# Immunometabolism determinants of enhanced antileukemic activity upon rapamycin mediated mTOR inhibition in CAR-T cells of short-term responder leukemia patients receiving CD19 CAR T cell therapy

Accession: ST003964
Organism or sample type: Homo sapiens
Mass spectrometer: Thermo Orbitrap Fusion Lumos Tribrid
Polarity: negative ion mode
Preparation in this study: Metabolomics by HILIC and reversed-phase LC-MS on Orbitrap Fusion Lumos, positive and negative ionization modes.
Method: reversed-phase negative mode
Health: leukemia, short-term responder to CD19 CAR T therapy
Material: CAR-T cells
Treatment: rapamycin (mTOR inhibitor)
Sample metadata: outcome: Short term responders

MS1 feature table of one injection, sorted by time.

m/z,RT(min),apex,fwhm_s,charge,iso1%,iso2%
136.8946,17.25,7.5e4,22,-,-,-
327.1805,17.26,7.5e4,10,-,-,-
102.9568,17.27,8.3e4,23,-,-,-
203.9367,17.28,9.1e4,34,-,-,-
180.9894,17.28,8.8e4,37,-,-,-
525.0000,17.28,7.6e4,7,-,-,-
159.9794,17.28,7.6e4,11,-,-,-
342.9830,17.39,9.8e4,27,-,-,-
498.2894,17.41,7.4e4,6,-,-,-
204.9565,17.42,1.2e5,24,-,-,-
307.1586,17.42,7.3e4,27,-,-,-
132.8678,17.43,4.1e5,54,-,-,-
326.9034,17.44,1.3e5,31,-,-,-
394.8908,17.44,1.2e5,29,-,-,-
315.8335,17.44,9.8e4,30,-,-,-
167.8367,17.46,8.2e4,27,-,-,-
165.0194,17.47,7.4e4,23,-,-,-
335.8910,17.48,1.3e5,30,-,-,-
325.8623,17.49,9.7e4,31,-,-,-
230.9559,17.50,3.1e5,30,-,-,-
169.8341,17.50,9.8e4,27,-,-,-
279.8565,17.50,7.9e4,30,-,-,-
187.9288,17.51,1.1e5,29,-,-,-
174.8287,17.53,8.1e4,25,-,-,-
172.8306,17.55,1.7e5,26,-,-,-
375.8777,17.56,8.9e4,30,-,-,-
170.8333,17.57,2.9e5,28,-,-,-
168.8363,17.59,2.0e5,26,-,-,-
258.9157,17.59,1.7e5,36,-,-,-
256.9551,17.60,2.5e5,34,-,-,-
154.9742,17.60,2.5e5,36,-,-,-
320.8866,17.60,1.1e5,37,-,-,-
277.1443,17.60,8.8e4,21,-,-,-
371.9008,17.64,1.4e5,33,-,-,-
170.8709,17.65,1.9e5,26,-,-,-
488.8285,17.68,1.0e5,23,-,-,-
128.8781,17.68,9.7e4,29,-,-,-
257.9135,17.69,1.9e5,31,-,-,-
275.8796,17.70,2.6e5,28,-,-,-
231.8713,17.70,1.5e5,28,-,-,-
375.8434,17.70,1.2e5,27,-,-,-
277.8765,17.70,9.9e4,26,-,-,-
309.8567,17.70,9.7e4,32,-,-,-
229.8743,17.71,4.1e5,27,-,-,-
172.8679,17.72,1.2e5,27,-,-,-
424.8183,17.73,1.0e5,24,-,-,-
353.8960,17.73,7.5e4,30,-,-,-
126.8810,17.74,1.4e5,25,-,-,-
356.8306,17.75,1.3e5,25,-,-,-
420.8414,17.77,2.3e5,24,1,13,-
424.1145,17.77,1.3e5,20,-,-,-
336.8586,17.77,7.5e4,30,-,-,-
127.0012,17.78,1.4e5,46,-,-,-
223.8395,17.79,9.0e4,28,-,-,-
267.8478,17.80,3.4e5,25,-,-,-
118.9268,17.80,9.3e4,3,-,-,-
129.0193,17.81,1.0e5,12,-,-,-
197.8899,17.82,1.8e5,19,-,-,-
297.8274,17.82,9.5e4,73,-,-,-
159.8787,17.82,9.4e4,14,-,-,-
141.8681,17.82,7.4e4,15,-,-,-
219.8455,17.83,6.7e5,39,-,-,-
265.8509,17.83,4.9e5,25,-,-,-
221.8425,17.83,4.7e5,26,-,-,-
164.8362,17.83,1.9e5,22,-,-,-
189.8699,17.83,1.1e5,63,-,-,-
187.8611,17.84,6.6e5,13,-,-,-
189.8581,17.84,4.2e5,13,-,-,-
414.0856,17.84,2.5e5,19,1,23,69
219.8626,17.84,2.5e5,63,-,-,-
122.8942,17.85,1.7e5,31,-,-,-
214.8800,17.86,5.2e5,7,-,-,-
187.8737,17.86,9.5e4,80,-,-,-
216.8771,17.88,1.5e5,6,-,-,-
224.9088,17.88,1.4e5,8,-,-,-
213.8731,17.88,1.3e5,69,-,-,-
186.8977,17.88,7.2e4,6,-,-,-
242.8874,17.89,4.4e5,8,-,-,-
241.8990,17.89,3.3e5,5,-,-,-
207.9187,17.89,2.7e5,13,-,-,-
129.9758,17.89,2.0e5,42,-,-,-
191.9464,17.89,1.8e5,23,-,-,-
369.8438,17.89,1.0e5,10,-,-,-
256.8932,17.89,1.0e5,9,-,-,-
195.8552,17.89,9.5e4,13,-,-,-
283.8558,17.89,7.9e4,12,-,-,-
269.9063,17.89,1.8e5,5,-,-,-
224.9214,17.89,1.2e5,8,-,-,-
197.8522,17.89,1.1e5,13,-,-,-
324.8463,17.89,9.0e4,10,-,-,-
226.9093,17.89,8.6e4,7,-,-,-
246.8642,17.89,7.9e4,16,-,-,-
208.9356,17.89,7.3e4,12,-,-,-
252.9163,17.90,7.6e5,9,-,-,-
232.8588,17.90,4.1e5,9,-,-,-
245.8948,17.90,3.8e5,6,-,-,-
259.8775,17.90,2.3e5,6,-,-,-
244.8845,17.90,1.6e5,8,-,-,-
240.9024,17.90,9.1e4,7,-,-,-
261.8745,17.90,7.8e4,4,-,-,-
163.9288,17.90,7.5e4,12,-,-,-
234.8558,17.91,2.5e5,9,-,-,-
212.9108,17.91,1.4e5,6,-,-,-
174.9264,17.91,7.2e4,8,-,-,-
145.9238,17.92,1.2e5,15,-,-,-
132.9235,17.94,4.0e5,13,-,-,-
101.9338,17.94,9.7e4,10,-,-,-
163.8975,17.95,5.5e5,14,-,-,-
165.8945,17.95,2.0e5,14,-,-,-
121.9046,17.95,1.6e5,14,-,-,-
329.8385,17.95,1.2e5,20,-,-,-
116.9346,17.95,1.0e5,6,-,-,-
135.8948,17.95,9.0e4,11,-,-,-
185.0126,17.95,8.2e4,14,-,-,-
119.9075,17.96,4.7e5,13,-,-,-
161.8500,17.96,3.6e5,9,-,-,-
140.9863,17.96,1.7e5,15,-,-,-
319.8099,17.96,8.1e4,9,-,-,-
125.8732,17.97,7.3e5,47,-,-,-
160.8422,17.97,6.1e5,7,-,-,-
162.8392,17.97,5.7e5,7,-,-,-
193.8158,17.97,5.0e5,6,-,-,-
127.8703,17.97,4.5e5,52,-,-,-
297.7335,17.97,3.5e5,5,1,12,47
153.8687,17.97,3.5e5,9,-,-,-
259.8162,17.97,3.4e5,6,-,-,-
163.8470,17.97,3.3e5,10,-,-,-
243.7905,17.97,3.1e5,5,-,-,-
203.8444,17.97,2.5e5,10,-,-,-
295.7365,17.97,2.5e5,6,1,13,-
179.8411,17.97,2.2e5,7,-,-,-
155.8658,17.97,2.2e5,8,-,-,-
174.8873,17.97,2.0e5,5,-,-,-
181.8378,17.97,1.9e5,6,-,-,-
164.8362,17.97,1.8e5,7,-,-,-
211.8308,17.97,1.5e5,8,-,-,-
341.7190,17.97,1.4e5,5,1,29,62
281.7642,17.97,1.1e5,4,-,-,-
165.8440,17.97,1.0e5,12,-,-,-
242.7937,17.97,8.4e4,4,-,-,-
203.7991,17.97,8.1e4,6,-,-,-
129.8673,17.97,7.3e4,43,-,-,-
157.8631,17.98,4.9e5,31,-,-,-
241.7936,17.98,4.7e5,5,-,-,-
277.7701,17.98,3.3e5,4,1,14,100
256.8464,17.98,3.3e5,6,-,-,-
159.8602,17.98,3.0e5,40,-,-,-
136.8918,17.98,2.5e5,10,-,-,-
404.0569,17.98,2.3e5,10,1,18,95
251.8223,17.98,2.3e5,6,-,-,-
196.8115,17.98,1.9e5,5,-,-,-
177.8450,17.98,1.4e5,7,-,-,-
184.9160,17.98,1.3e5,12,-,-,-
316.7790,17.98,1.0e5,5,-,-,-
246.8865,17.98,9.5e4,10,-,-,-
287.7760,17.98,8.3e4,7,-,-,-
218.8528,17.98,8.0e4,6,-,-,-
408.0509,17.98,7.5e4,10,-,-,-
253.8193,17.98,7.3e4,6,-,-,-
100.9337,17.99,6.6e5,13,-,-,-
217.8540,17.99,2.6e5,5,-,-,-
214.8594,17.99,1.5e5,6,-,-,-
199.8507,17.99,1.1e5,11,-,-,-
290.8539,17.99,1.1e5,12,-,-,-
200.8589,17.99,1.0e5,9,-,-,-
259.8559,17.99,8.1e4,12,-,-,-
261.8509,18.00,7.4e5,12,1,15,-
161.9137,18.00,5.4e5,9,-,-,-
201.9061,18.00,3.7e5,8,-,-,-
268.8124,18.00,1.1e5,6,-,-,-
277.8211,18.00,1.1e5,10,-,-,-
378.7785,18.00,9.1e4,19,-,-,-
311.8336,18.00,8.4e4,17,-,-,-
282.8411,18.00,7.3e4,13,-,-,-
222.8300,18.01,7.4e5,9,-,-,-
224.8271,18.01,6.8e5,9,-,-,-
273.8272,18.01,3.8e5,9,-,-,-
275.8241,18.01,3.3e5,11,-,-,-
249.8489,18.01,2.3e5,4,-,-,-
226.8241,18.01,2.2e5,9,-,-,-
209.9490,18.01,1.7e5,4,1,16,-
225.9266,18.01,1.4e5,5,-,-,-
278.8411,18.01,1.4e5,9,-,-,-
119.9470,18.01,1.1e5,42,-,-,-
229.9014,18.01,8.5e4,13,-,-,-
245.8948,18.02,3.1e5,4,-,-,-
259.8776,18.02,1.9e5,4,-,-,-
251.8459,18.02,1.4e5,4,-,-,-
269.9064,18.02,1.4e5,5,-,-,-
241.8992,18.03,1.0e5,5,-,-,-
214.8800,18.04,1.4e5,8,-,-,-
283.8559,18.08,1.0e5,13,-,-,-
180.0337,18.09,9.4e4,16,-,-,-
135.9710,18.10,1.7e5,17,-,-,-
199.0071,18.10,1.4e5,14,-,-,-
342.8249,18.10,1.2e5,77,-,-,-
144.9919,18.18,7.4e5,27,-,-,-
162.9825,18.18,2.7e5,26,-,-,-
118.9925,18.18,1.1e5,26,-,-,-
159.0075,18.18,8.3e4,71,-,-,-
309.8567,18.18,8.4e4,72,-,-,-
137.8990,18.20,1.2e5,87,-,-,-
199.8989,18.24,1.4e5,64,-,-,-
200.9980,18.26,8.4e4,31,-,-,-
498.7840,18.28,1.1e5,48,-,-,-
135.9020,18.31,3.4e5,87,-,-,-
420.8413,18.32,4.0e5,70,-,-,-
424.1144,18.32,1.3e5,49,-,-,-
356.8306,18.33,1.8e5,66,-,-,-
307.8561,18.37,5.1e5,78,-,-,-
424.8183,18.37,1.7e5,70,-,-,-
223.9020,18.37,1.1e5,60,-,-,-
469.7812,18.37,8.2e4,32,-,-,-
410.8126,18.37,7.6e4,62,-,-,-
488.8285,18.38,1.6e5,72,-,-,-
235.9149,18.38,7.8e4,32,-,-,-
350.8584,18.46,1.3e5,56,-,-,-
353.8558,18.52,8.1e4,67,-,-,-
